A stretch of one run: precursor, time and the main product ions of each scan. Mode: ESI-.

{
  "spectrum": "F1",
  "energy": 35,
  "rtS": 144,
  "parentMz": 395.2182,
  "mass_to_charge": [139.966,184.851,186.818,283.242,327.231],
  "y": [76.7,69.4,68.2,99.7,100.0]
}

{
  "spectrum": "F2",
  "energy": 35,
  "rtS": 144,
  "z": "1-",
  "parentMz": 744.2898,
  "mass_to_charge": [84.980,88.904,104.047,104.904,112.985,119.073,133.118,210.818,234.270,248.959,393.885,404.684,521.863,575.300,611.337],
  "y": [7.5,6.8,7.9,8.7,100.0,11.5,10.3,12.4,13.8,24.9,14.8,14.6,15.0,15.0,16.9]
}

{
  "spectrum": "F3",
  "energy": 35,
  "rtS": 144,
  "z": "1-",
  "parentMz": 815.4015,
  "mass_to_charge": [89.049,100.933,112.840,115.920,128.916,158.974,185.970,188.852,237.821,275.873,343.904,379.101,471.830,517.826,563.834],
  "y": [13.3,89.1,19.6,41.2,19.2,100.0,24.9,27.9,30.8,31.5,28.1,26.4,28.8,35.0,32.3]
}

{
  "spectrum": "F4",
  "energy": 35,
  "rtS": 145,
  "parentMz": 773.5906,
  "mass_to_charge": [86.041,100.933,104.886,115.920,158.975,195.823,241.271,314.809,327.231,339.690,371.076,463.288,594.382,595.382,651.704,727.479,747.615],
  "y": [10.3,28.6,13.9,26.3,36.1,27.2,21.9,24.4,33.4,22.2,24.8,52.1,38.0,100.0,32.6,96.4,33.5]
}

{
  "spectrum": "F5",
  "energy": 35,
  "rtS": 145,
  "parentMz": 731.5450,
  "mass_to_charge": [100.933,158.975,159.124,172.136,446.512,462.286,463.290,553.340,595.388,685.438],
  "y": [14.3,24.1,13.7,14.1,14.7,37.5,36.8,35.7,50.3,100.0]
}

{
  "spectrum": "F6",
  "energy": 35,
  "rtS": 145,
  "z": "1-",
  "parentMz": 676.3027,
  "mass_to_charge": [112.985,160.145,180.972,268.033,310.242,421.401,630.310],
  "y": [100.0,5.6,6.6,5.3,5.7,6.7,11.3]
}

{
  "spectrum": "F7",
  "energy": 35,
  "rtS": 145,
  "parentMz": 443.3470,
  "mass_to_charge": [82.082,102.055,102.956,110.975,169.181,183.790,238.930,265.238,377.239],
  "y": [26.3,43.4,100.0,50.4,23.3,27.3,50.7,28.0,27.8]
}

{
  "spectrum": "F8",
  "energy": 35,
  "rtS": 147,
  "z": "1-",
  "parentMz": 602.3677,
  "mass_to_charge": [77.958,104.955,141.055,256.927,259.241,297.215,303.231,317.679,536.950,556.370],
  "y": [2.1,3.2,2.6,2.4,4.3,2.5,100.0,2.5,2.7,2.7]
}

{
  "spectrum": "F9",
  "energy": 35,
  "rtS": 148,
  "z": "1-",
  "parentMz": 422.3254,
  "mass_to_charge": [81.940,83.960,118.899,138.952,213.987,225.998,244.009,252.122,318.159,354.142,358.283,376.105,410.122],
  "y": [7.0,7.0,15.9,9.0,8.3,21.3,100.0,7.7,7.7,16.5,17.6,50.1,8.6]
}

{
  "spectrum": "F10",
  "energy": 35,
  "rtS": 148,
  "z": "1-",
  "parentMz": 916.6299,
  "mass_to_charge": [98.022,117.010,117.871,119.956,144.090,194.066,266.126,295.936,303.232,356.721,375.237,462.284,480.295,539.585,612.391,651.352,767.866,827.124],
  "y": [2.4,3.3,3.5,3.5,3.7,4.8,4.6,4.6,11.6,4.9,22.3,9.4,100.0,4.8,45.9,4.8,5.6,5.5]
}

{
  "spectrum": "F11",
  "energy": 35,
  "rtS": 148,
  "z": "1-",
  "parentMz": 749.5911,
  "mass_to_charge": [259.241,303.231],
  "y": [5.6,100.0]
}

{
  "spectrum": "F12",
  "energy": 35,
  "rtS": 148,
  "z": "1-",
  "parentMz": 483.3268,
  "mass_to_charge": [166.826,247.118,255.232,291.857,320.798,352.117,417.212,455.523,463.528],
  "y": [32.4,33.1,100.0,33.2,32.9,33.6,92.2,39.7,34.6]
}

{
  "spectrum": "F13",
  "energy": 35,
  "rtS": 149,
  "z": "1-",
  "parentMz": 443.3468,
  "mass_to_charge": [72.022,102.055,102.956,110.975,157.894,238.930,365.377],
  "y": [38.7,46.2,100.0,91.7,35.8,39.0,36.2]
}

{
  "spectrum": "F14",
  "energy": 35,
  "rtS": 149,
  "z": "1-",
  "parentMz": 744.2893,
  "mass_to_charge": [94.868,104.928,112.985,143.184,165.160,272.212,545.556,698.436],
  "y": [28.7,33.6,100.0,40.6,40.6,44.7,48.8,70.7]
}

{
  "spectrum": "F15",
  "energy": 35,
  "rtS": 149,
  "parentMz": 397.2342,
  "mass_to_charge": [95.929,100.872,102.966,184.042,199.799,216.766,221.781,224.190,225.998,228.014,236.977,244.009,260.872,315.061,329.247,332.226,333.072,351.082,397.232],
  "y": [11.5,9.9,9.2,36.8,9.3,9.1,11.0,10.2,22.8,17.0,9.2,16.8,56.4,31.8,69.3,9.8,89.7,100.0,32.4]
}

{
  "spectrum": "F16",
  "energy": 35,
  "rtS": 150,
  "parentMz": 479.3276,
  "mass_to_charge": [78.958,87.008,104.891,109.935,205.158,208.964,213.256,214.047,246.916,281.247,282.250,283.264,285.125,292.358,383.723,385.097,435.345,435.376,479.328],
  "y": [7.1,2.9,0.9,0.8,1.4,0.9,0.9,0.9,0.8,4.4,18.2,2.2,1.5,0.9,1.0,0.8,1.8,0.9,100.0]
}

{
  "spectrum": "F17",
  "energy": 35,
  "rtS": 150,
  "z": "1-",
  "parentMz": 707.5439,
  "mass_to_charge": [81.101,95.916,112.064,116.118,208.880,259.243,303.233,339.230,425.048],
  "y": [2.4,2.4,2.1,2.6,2.8,6.5,100.0,3.2,2.6]
}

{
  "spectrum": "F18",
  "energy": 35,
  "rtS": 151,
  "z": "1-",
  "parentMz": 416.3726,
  "mass_to_charge": [84.009,149.895,216.203,216.780,331.322,399.762],
  "y": [100.0,50.8,53.4,59.2,66.5,51.1]
}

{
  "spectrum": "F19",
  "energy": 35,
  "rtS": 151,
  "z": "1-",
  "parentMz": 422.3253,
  "mass_to_charge": [77.067,96.008,122.986,128.121,178.144,225.998,244.009,267.764,354.010,354.144,358.284,376.105,376.273],
  "y": [8.9,8.3,7.9,8.6,9.3,20.8,100.0,10.3,9.7,19.8,19.0,49.1,8.8]
}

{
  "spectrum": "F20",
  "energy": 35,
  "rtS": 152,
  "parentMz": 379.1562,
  "mass_to_charge": [84.938,99.925,100.933,115.920,116.928,146.960,174.955,242.942,317.155,322.086,333.262,335.166,343.136,361.146,367.158,375.125,379.156],
  "y": [4.5,22.4,9.4,6.1,50.1,7.5,17.7,2.3,2.8,1.3,1.3,2.6,1.1,3.6,1.5,2.2,100.0]
}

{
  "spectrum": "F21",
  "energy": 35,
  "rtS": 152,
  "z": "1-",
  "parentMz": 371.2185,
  "mass_to_charge": [63.005,68.934,90.965,104.870,182.048,225.792,259.241,297.771,303.232,354.434,371.218],
  "y": [7.7,5.8,6.0,6.8,6.7,6.7,9.4,6.4,100.0,7.3,38.9]
}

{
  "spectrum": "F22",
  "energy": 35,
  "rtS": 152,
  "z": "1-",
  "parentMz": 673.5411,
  "mass_to_charge": [104.926,191.146,267.268,269.284,279.232,313.273,317.860,341.305,550.437],
  "y": [5.9,6.2,100.0,79.8,6.4,10.2,5.5,16.5,5.9]
}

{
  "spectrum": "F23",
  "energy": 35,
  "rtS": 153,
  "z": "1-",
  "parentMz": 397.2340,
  "mass_to_charge": [89.004,97.011,104.910,104.914,184.043,192.928,225.998,228.014,244.009,260.872,285.257,315.061,328.859,329.247,333.072,351.082,365.843,379.319,397.233],
  "y": [3.3,3.2,2.8,3.0,20.3,3.6,11.5,9.5,8.1,27.3,7.9,14.2,3.5,69.3,72.9,100.0,3.2,8.1,41.5]
}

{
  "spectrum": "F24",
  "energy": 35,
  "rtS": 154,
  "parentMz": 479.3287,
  "mass_to_charge": [78.958,84.903,87.008,92.127,99.136,196.036,225.869,281.247,282.250,283.263,365.342,433.330,435.347,479.328],
  "y": [9.9,3.5,9.6,3.2,3.9,4.8,7.0,11.8,62.4,7.8,5.0,9.5,6.5,100.0]
}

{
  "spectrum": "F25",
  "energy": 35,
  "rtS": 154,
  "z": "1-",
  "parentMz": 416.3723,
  "mass_to_charge": [107.901,155.146,171.985,173.931,198.812,206.965,235.002,348.222,364.400,380.192],
  "y": [78.7,86.5,79.8,84.7,81.2,100.0,78.2,92.9,93.0,91.1]
}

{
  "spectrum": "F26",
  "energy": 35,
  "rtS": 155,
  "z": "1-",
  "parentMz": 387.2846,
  "mass_to_charge": [109.036,150.187,267.268,270.319,325.351,344.919],
  "y": [53.1,35.4,100.0,38.7,40.3,37.6]
}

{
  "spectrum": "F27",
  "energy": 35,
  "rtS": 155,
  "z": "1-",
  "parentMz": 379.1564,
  "mass_to_charge": [84.938,99.925,100.933,115.920,116.928,146.960,174.955,242.942,317.156,335.167,343.136,361.146,375.126,379.156],
  "y": [4.6,26.6,11.7,8.3,51.9,4.7,9.0,1.6,2.8,4.0,1.3,4.6,2.0,100.0]
}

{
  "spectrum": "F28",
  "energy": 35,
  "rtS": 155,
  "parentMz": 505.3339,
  "mass_to_charge": [78.959,140.010,196.036,240.240,294.271,437.285,443.508,505.333],
  "y": [13.7,9.4,14.0,14.5,9.0,100.0,7.5,95.2]
}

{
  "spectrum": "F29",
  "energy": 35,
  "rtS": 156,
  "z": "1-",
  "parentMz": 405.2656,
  "mass_to_charge": [80.965,295.244,313.255,331.266,359.261,405.266],
  "y": [57.1,2.0,8.0,100.0,6.6,57.8]
}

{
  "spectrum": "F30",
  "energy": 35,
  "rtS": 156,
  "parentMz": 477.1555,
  "mass_to_charge": [104.935,135.055,175.080,189.109,193.816,205.043,223.867,279.232,409.189,477.156],
  "y": [3.5,3.3,3.7,3.3,4.0,4.0,15.5,8.4,18.8,100.0]
}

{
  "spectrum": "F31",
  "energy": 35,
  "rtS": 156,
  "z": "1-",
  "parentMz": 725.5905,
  "mass_to_charge": [191.926,279.206,279.233,597.188],
  "y": [2.2,2.2,100.0,2.0]
}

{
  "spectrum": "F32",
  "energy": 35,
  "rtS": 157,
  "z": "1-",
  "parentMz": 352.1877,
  "mass_to_charge": [100.108,105.954,248.753,306.250],
  "y": [99.9,86.6,97.3,100.0]
}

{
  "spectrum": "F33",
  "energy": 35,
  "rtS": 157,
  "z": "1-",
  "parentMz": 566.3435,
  "mass_to_charge": [95.020,130.854,164.926,183.138,214.949,266.279,280.305,281.247,282.250,293.093,376.743,474.687,498.207,506.323,507.743,520.232],
  "y": [16.4,18.1,22.2,31.8,15.3,17.2,16.7,100.0,25.6,16.0,17.9,16.5,16.5,41.7,15.6,36.2]
}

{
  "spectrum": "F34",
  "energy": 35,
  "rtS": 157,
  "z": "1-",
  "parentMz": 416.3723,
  "mass_to_charge": [84.009,104.947,114.931,138.959,307.289,348.223,368.161,370.294],
  "y": [26.0,11.6,12.1,12.2,14.7,14.1,13.3,100.0]
}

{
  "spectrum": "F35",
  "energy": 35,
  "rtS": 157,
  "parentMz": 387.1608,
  "mass_to_charge": [86.956,104.948,125.085,291.335,312.383,361.401,384.323],
  "y": [71.0,77.1,76.4,86.5,76.3,86.6,100.0]
}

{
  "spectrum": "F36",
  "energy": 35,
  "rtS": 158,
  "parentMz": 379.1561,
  "mass_to_charge": [84.938,99.925,100.933,115.920,116.928,146.960,174.955,232.033,242.942,317.157,333.261,335.166,361.146,375.125,379.156],
  "y": [3.9,25.8,11.5,5.4,49.3,6.1,14.3,1.0,1.7,1.8,2.3,3.3,4.8,2.2,100.0]
}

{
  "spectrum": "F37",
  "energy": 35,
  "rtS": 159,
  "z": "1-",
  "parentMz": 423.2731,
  "mass_to_charge": [99.027,186.936,187.001,212.795,246.007,295.805,304.798,326.383,349.098,349.832,388.377,411.720],
  "y": [75.0,85.3,89.7,100.0,97.5,85.6,96.8,93.8,90.9,79.8,87.4,88.4]
}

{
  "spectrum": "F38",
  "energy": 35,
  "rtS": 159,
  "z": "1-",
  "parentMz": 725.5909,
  "mass_to_charge": [158.975,233.064,279.233,281.151,308.802,319.991,441.283,471.889],
  "y": [10.4,13.4,100.0,13.0,13.0,9.9,9.9,11.4]
}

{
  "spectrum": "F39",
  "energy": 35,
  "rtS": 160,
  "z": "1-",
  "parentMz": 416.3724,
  "mass_to_charge": [84.008,107.041,114.856,122.133,140.014,370.295],
  "y": [100.0,14.6,13.8,13.7,14.1,74.5]
}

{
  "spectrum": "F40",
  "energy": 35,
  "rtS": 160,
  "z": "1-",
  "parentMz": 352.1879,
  "mass_to_charge": [60.312,146.346,150.884,173.408,269.769,306.250],
  "y": [13.0,15.4,15.4,100.0,15.7,93.7]
}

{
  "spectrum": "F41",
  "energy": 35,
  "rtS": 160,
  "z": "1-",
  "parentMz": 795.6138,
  "mass_to_charge": [113.025,117.011,178.142,194.164,419.351,462.299,526.091,706.120,731.283,759.512],
  "y": [14.4,10.7,14.6,14.3,100.0,18.8,22.0,18.3,20.4,18.7]
}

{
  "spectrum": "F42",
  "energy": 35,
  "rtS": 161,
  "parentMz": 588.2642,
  "mass_to_charge": [160.045,174.199,197.827,237.089,298.909,448.942,449.035,500.067,520.254,588.260],
  "y": [45.5,46.8,47.5,46.4,50.9,49.7,50.4,46.0,60.2,100.0]
}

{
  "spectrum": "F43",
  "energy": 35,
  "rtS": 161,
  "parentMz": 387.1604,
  "mass_to_charge": [112.985,120.150,260.871,286.238],
  "y": [91.8,71.9,100.0,78.7]
}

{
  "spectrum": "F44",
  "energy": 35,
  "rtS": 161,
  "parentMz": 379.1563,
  "mass_to_charge": [82.007,99.925,116.928,146.960,151.068,174.955,217.250,238.980,242.942,246.787,315.034,379.156],
  "y": [4.5,13.8,19.6,39.7,4.8,100.0,4.5,5.1,9.7,4.9,5.0,54.4]
}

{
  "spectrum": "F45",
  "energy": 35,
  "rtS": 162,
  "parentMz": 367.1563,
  "mass_to_charge": [99.925,112.870,113.992,116.928,218.965,221.280,245.087,317.665,323.096,326.894,367.156],
  "y": [12.9,7.1,6.8,43.3,7.9,7.1,7.1,6.9,11.3,7.5,100.0]
}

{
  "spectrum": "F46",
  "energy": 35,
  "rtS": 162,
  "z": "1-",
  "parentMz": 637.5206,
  "mass_to_charge": [91.955,112.985,234.890,305.247,393.782,618.707],
  "y": [3.2,6.4,3.8,100.0,4.0,3.7]
}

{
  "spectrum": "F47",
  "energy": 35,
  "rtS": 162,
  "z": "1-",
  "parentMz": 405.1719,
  "mass_to_charge": [92.995,99.925,104.962,116.928,148.037,173.002,197.942,223.138,225.792,282.143,292.983,313.255,331.266,359.261,392.126,405.172],
  "y": [6.5,13.5,9.8,22.7,7.4,7.0,6.9,6.8,6.6,7.1,9.1,11.3,100.0,6.9,7.1,44.8]
}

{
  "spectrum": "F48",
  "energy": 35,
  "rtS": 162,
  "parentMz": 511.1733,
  "mass_to_charge": [80.976,83.040,102.956,133.025,175.038,225.998,228.015,238.930,306.918,315.061,333.072,465.168,494.170],
  "y": [8.1,7.9,19.5,7.1,7.5,10.9,13.1,9.5,7.8,36.3,100.0,90.0,9.3]
}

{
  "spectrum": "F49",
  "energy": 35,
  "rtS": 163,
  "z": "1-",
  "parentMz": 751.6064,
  "mass_to_charge": [104.956,127.870,160.014,186.116,245.815,256.745,282.259,305.247,404.407,594.567,599.970],
  "y": [9.0,9.6,12.0,10.6,11.5,10.3,12.0,100.0,15.8,14.8,15.5]
}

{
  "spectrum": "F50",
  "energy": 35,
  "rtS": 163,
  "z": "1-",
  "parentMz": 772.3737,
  "mass_to_charge": [100.933,115.920,144.824,158.974,462.284,515.024,594.380,715.823,726.477],
  "y": [46.3,34.8,20.1,67.6,64.0,26.0,100.0,23.2,46.1]
}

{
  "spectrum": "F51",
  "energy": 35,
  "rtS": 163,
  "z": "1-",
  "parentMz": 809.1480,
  "mass_to_charge": [115.930,128.912,165.040,171.958,223.028,239.057,278.245,338.379,379.930,697.348],
  "y": [34.2,38.8,100.0,46.7,55.6,47.6,44.5,51.5,62.3,60.5]
}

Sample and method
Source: Homo sapiens
Mass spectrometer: Obitrap ID-X Tribrid
Study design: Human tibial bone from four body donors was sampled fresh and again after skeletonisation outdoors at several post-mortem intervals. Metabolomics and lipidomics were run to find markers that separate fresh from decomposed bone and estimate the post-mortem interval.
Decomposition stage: Fresh
Clinical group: deceased body donor
Material: tibial bone
Method: HILIC, negative ESI, metabolomics
Time: 2-10 days (fresh, pre-placement)
Data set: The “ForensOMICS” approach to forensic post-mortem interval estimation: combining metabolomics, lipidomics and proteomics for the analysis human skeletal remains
